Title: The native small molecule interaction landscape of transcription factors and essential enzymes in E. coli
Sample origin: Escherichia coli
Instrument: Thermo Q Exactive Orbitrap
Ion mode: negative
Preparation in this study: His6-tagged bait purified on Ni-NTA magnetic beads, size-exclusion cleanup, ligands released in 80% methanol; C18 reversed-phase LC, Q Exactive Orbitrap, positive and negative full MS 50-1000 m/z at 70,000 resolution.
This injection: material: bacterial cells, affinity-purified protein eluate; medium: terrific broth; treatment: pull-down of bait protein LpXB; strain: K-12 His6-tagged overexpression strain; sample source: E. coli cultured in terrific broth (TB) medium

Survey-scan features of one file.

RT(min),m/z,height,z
5.56,107.016,1.8e4,-
5.56,287.150,1.5e4,-
5.56,281.139,1.4e4,-
5.58,179.074,1.1e5,-
5.58,185.111,2.2e4,-
5.58,271.228,1.4e4,-
5.60,138.909,2.4e4,-
5.60,262.852,1.9e4,-
5.60,154.964,1.7e4,-
5.62,345.155,2.3e4,-
5.62,226.108,1.7e4,-
5.64,277.144,7.8e4,-
5.64,127.014,2.0e4,-
5.64,137.096,1.5e4,-
5.66,350.839,2.2e4,-
5.66,196.024,1.8e4,-
5.66,253.082,1.7e4,-
5.68,299.186,2.8e4,-
5.68,150.008,2.6e4,-
5.68,144.974,2.3e4,-
5.68,209.118,1.9e4,-
5.68,218.895,1.8e4,-
5.68,271.082,1.8e4,-
5.68,219.050,1.6e4,-
5.70,166.956,2.6e4,-
5.70,221.117,2.1e4,-
5.70,305.124,1.9e4,-
5.70,144.990,1.6e4,-
5.73,163.079,2.6e4,-
5.75,327.254,2.4e4,-
5.75,144.054,1.4e4,-
5.77,180.988,1.0e5,-
5.77,122.966,6.8e4,-
5.77,284.867,4.6e4,-
5.77,158.992,2.0e4,-
5.77,202.108,1.5e4,-
5.79,390.831,2.5e4,-
5.79,256.926,1.8e4,-
5.81,188.938,6.0e4,-
5.81,400.867,4.5e4,-
5.81,440.860,2.4e4,-
5.83,172.105,2.9e4,-
5.83,135.047,2.5e4,-
5.83,242.103,1.6e4,-
5.85,294.903,3.6e4,-
5.85,190.954,2.8e4,-
5.85,296.919,1.9e4,-
5.85,456.803,1.9e4,-
5.85,187.115,1.6e4,-
5.87,160.083,6.1e4,-
5.87,161.063,3.8e4,-
5.87,184.967,3.6e4,-
5.87,389.181,1.6e4,-
5.90,334.896,6.6e4,-
5.90,140.977,2.1e4,-
5.90,269.175,1.9e4,-
5.90,324.860,1.8e4,-
5.90,189.127,1.7e4,-
5.94,145.068,2.2e4,-
5.94,181.050,2.2e4,-
5.94,341.197,1.8e4,-
5.94,109.028,1.7e4,-
5.94,168.052,1.5e4,-
5.96,145.065,2.3e4,-
5.98,147.080,3.9e4,-
5.98,158.081,3.0e4,-
5.98,221.066,1.8e4,-
6.00,237.113,3.6e4,-
6.00,293.175,2.0e4,-
6.00,137.096,1.7e4,-
6.02,235.118,2.0e4,-
6.02,139.050,1.7e4,-
6.02,207.102,1.6e4,-
6.04,271.191,4.9e4,-
6.04,225.185,1.6e4,-
6.07,180.998,1.6e4,-
6.07,219.050,1.5e4,-
6.09,175.087,5.0e4,-
6.09,223.798,1.7e4,-
6.11,231.050,1.9e4,-
6.11,107.049,1.7e4,-
6.11,233.066,1.6e4,-
6.13,166.993,6.6e4,-
6.13,313.931,3.2e4,-
6.13,181.035,2.5e4,-
6.13,230.945,1.8e4,-
6.15,135.029,5.8e4,-
6.15,191.055,5.5e4,-
6.15,140.985,2.6e4,-
6.15,305.124,2.2e4,-
6.15,226.006,1.9e4,-
6.17,163.024,4.0e4,-
6.19,230.985,1.3e5,-
6.19,160.060,1.2e5,-
6.19,270.207,6.1e4,-
6.19,208.934,4.3e4,-
6.19,175.024,4.2e4,-
6.19,166.983,3.5e4,-
6.19,118.997,3.3e4,-
6.19,176.935,2.6e4,-
